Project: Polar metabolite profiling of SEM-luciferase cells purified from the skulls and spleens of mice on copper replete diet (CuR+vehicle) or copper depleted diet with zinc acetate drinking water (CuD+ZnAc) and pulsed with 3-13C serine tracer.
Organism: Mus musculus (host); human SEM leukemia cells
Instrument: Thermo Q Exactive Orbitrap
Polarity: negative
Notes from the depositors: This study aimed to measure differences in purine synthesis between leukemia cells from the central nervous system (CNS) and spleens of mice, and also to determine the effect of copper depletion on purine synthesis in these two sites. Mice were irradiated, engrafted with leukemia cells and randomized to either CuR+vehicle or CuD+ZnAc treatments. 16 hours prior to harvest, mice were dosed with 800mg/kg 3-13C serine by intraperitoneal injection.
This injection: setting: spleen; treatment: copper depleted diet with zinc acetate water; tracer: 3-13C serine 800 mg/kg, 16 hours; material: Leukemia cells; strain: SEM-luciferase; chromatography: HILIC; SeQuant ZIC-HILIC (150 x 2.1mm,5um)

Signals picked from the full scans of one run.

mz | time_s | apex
349.043 | 726 | 1.1e6
138.990 | 726 | 4.9e5
236.998 | 726 | 4.8e5
107.026 | 726 | 3.3e5
291.037 | 726 | 2.4e5
459.907 | 727 | 7.2e5
109.995 | 727 | 6.0e5
216.910 | 727 | 3.5e5
264.953 | 728 | 3.0e5
259.962 | 729 | 2.8e5
337.043 | 731 | 7.9e5
107.001 | 731 | 6.5e5
98.967 | 731 | 5.7e5
170.996 | 731 | 2.9e5
263.042 | 731 | 2.8e5
91.718 | 731 | 2.5e5
153.020 | 731 | 2.4e5
101.025 | 732 | 2.9e6
85.030 | 732 | 2.5e6
286.920 | 732 | 2.1e6
381.050 | 732 | 9.8e5
363.039 | 732 | 4.5e5
148.034 | 732 | 3.8e5
385.064 | 732 | 2.7e5
126.986 | 733 | 6.8e5
461.059 | 733 | 5.9e5
98.956 | 733 | 2.2e5
304.080 | 734 | 8.3e5
73.030 | 734 | 3.1e5
397.966 | 734 | 2.8e5
346.057 | 734 | 1.4e5
230.530 | 735 | 1.4e6
259.047 | 735 | 6.3e5
383.048 | 735 | 4.9e5
286.069 | 735 | 2.2e5
130.015 | 735 | 1.2e5
462.068 | 736 | 1.3e6
233.031 | 736 | 2.2e5
217.072 | 736 | 1.4e5
339.058 | 738 | 1.7e6
319.032 | 738 | 1.1e6
267.073 | 738 | 5.3e5
308.982 | 738 | 2.8e5
158.010 | 738 | 2.1e5
276.988 | 738 | 1.8e5
167.035 | 738 | 1.8e5
168.031 | 738 | 1.4e5
153.992 | 739 | 5.5e5
257.031 | 739 | 5.1e5
287.042 | 739 | 2.1e5
195.031 | 739 | 1.6e5
337.332 | 739 | 1.5e5
120.973 | 739 | 1.1e5
96.960 | 740 | 3.5e6
265.021 | 740 | 4.2e5
185.046 | 740 | 1.6e5
144.976 | 740 | 1.3e5
155.036 | 740 | 1.3e5
113.061 | 740 | 9.6e4
154.965 | 740 | 8.4e4
341.110 | 740 | 7.9e4
88.988 | 741 | 2.7e6
229.977 | 741 | 7.6e5
351.058 | 741 | 1.7e5
281.016 | 741 | 1.6e5
380.987 | 741 | 1.5e5
163.041 | 741 | 1.3e5
166.023 | 741 | 1.2e5
516.967 | 741 | 1.2e5
213.041 | 741 | 1.2e5
148.995 | 741 | 1.2e5
267.036 | 741 | 8.6e4
112.988 | 742 | 7.7e5
141.020 | 742 | 3.3e5
194.047 | 742 | 1.1e5
151.041 | 742 | 9.7e4
139.041 | 742 | 9.3e4
259.055 | 742 | 7.0e4
185.987 | 743 | 4.2e5
392.049 | 743 | 4.1e5
189.041 | 743 | 2.9e5
315.037 | 743 | 2.6e5
422.089 | 743 | 1.8e5
229.036 | 743 | 1.6e5
91.030 | 743 | 1.4e5
249.026 | 743 | 1.3e5
247.047 | 743 | 1.3e5
407.085 | 743 | 1.1e5
127.077 | 743 | 9.1e4
178.993 | 745 | 2.7e5
175.033 | 745 | 2.5e5
119.035 | 745 | 2.3e5
177.020 | 745 | 1.3e5
226.997 | 745 | 1.3e5
202.073 | 745 | 1.2e5
454.094 | 745 | 1.0e5
175.017 | 746 | 2.5e5
427.942 | 746 | 1.2e5
393.051 | 747 | 1.4e5
173.029 | 747 | 1.4e5
125.900 | 748 | 1.9e5
240.052 | 748 | 1.6e5
126.028 | 748 | 1.1e5
239.141 | 748 | 8.5e4
154.051 | 749 | 1.2e5
201.114 | 749 | 9.3e4
123.057 | 749 | 8.9e4
341.074 | 750 | 3.9e5
97.030 | 752 | 1.8e5
99.020 | 752 | 1.3e5
394.993 | 752 | 1.2e5
100.012 | 752 | 1.0e5
186.114 | 752 | 7.8e4
112.988 | 753 | 9.2e5
356.028 | 753 | 1.1e5
150.002 | 753 | 9.3e4
208.026 | 753 | 9.2e4
139.015 | 753 | 8.0e4
150.020 | 753 | 7.9e4
428.934 | 753 | 7.7e4
407.085 | 753 | 6.9e4
96.970 | 754 | 2.5e6
172.026 | 754 | 2.0e6
169.015 | 754 | 5.6e5
315.996 | 754 | 2.8e5
158.994 | 754 | 1.6e5
225.041 | 754 | 1.4e5
142.028 | 754 | 1.3e5
116.987 | 754 | 1.3e5
408.047 | 754 | 1.1e5
110.036 | 754 | 8.0e4
182.047 | 754 | 7.8e4
312.037 | 755 | 2.8e6
80.965 | 755 | 1.8e6
261.026 | 755 | 4.5e5
138.965 | 755 | 1.8e5
193.036 | 755 | 1.6e5
200.998 | 755 | 9.3e4
197.914 | 755 | 8.7e4
297.084 | 756 | 1.2e5
189.077 | 756 | 1.0e5
229.987 | 756 | 9.9e4
268.047 | 756 | 9.7e4
293.140 | 756 | 7.4e4
427.055 | 757 | 9.0e5
293.016 | 757 | 3.7e5
426.059 | 757 | 2.6e5
125.900 | 757 | 2.6e5
94.030 | 757 | 1.1e5
256.956 | 757 | 8.0e4
243.180 | 757 | 7.1e4
135.028 | 757 | 6.6e4
88.988 | 759 | 2.1e6
442.019 | 759 | 8.9e5
543.968 | 759 | 4.0e5
271.474 | 759 | 1.4e5
155.072 | 759 | 1.0e5
254.992 | 759 | 7.9e4
229.000 | 759 | 7.9e4
337.043 | 760 | 2.5e6
313.041 | 760 | 4.3e5
362.053 | 760 | 3.1e5
323.063 | 760 | 3.0e5
115.999 | 760 | 2.3e5
512.957 | 760 | 1.2e5
386.035 | 760 | 1.1e5
461.059 | 760 | 9.6e4
309.047 | 760 | 9.2e4
366.972 | 760 | 8.5e4
202.036 | 760 | 8.2e4
197.980 | 761 | 3.9e5
197.978 | 761 | 3.6e5
78.959 | 761 | 3.5e5
318.893 | 761 | 1.6e5
381.033 | 761 | 1.3e5
202.073 | 761 | 7.2e4
197.997 | 762 | 3.2e5
353.038 | 762 | 1.2e5
391.054 | 762 | 8.6e4
139.052 | 762 | 8.2e4
361.043 | 763 | 4.4e5
451.075 | 763 | 2.8e5
443.022 | 763 | 1.3e5
394.940 | 763 | 1.1e5
72.009 | 763 | 8.7e4
320.891 | 763 | 7.4e4
88.988 | 765 | 2.2e6
426.939 | 765 | 6.1e5
185.969 | 765 | 4.4e5
515.091 | 765 | 1.9e5
269.132 | 765 | 1.3e5
150.057 | 765 | 8.7e4
341.198 | 765 | 8.4e4
229.109 | 765 | 7.7e4
229.959 | 766 | 3.3e6
139.976 | 766 | 1.3e5
150.020 | 766 | 9.2e4
138.969 | 767 | 3.4e5
490.876 | 767 | 2.1e5
387.059 | 767 | 1.9e5
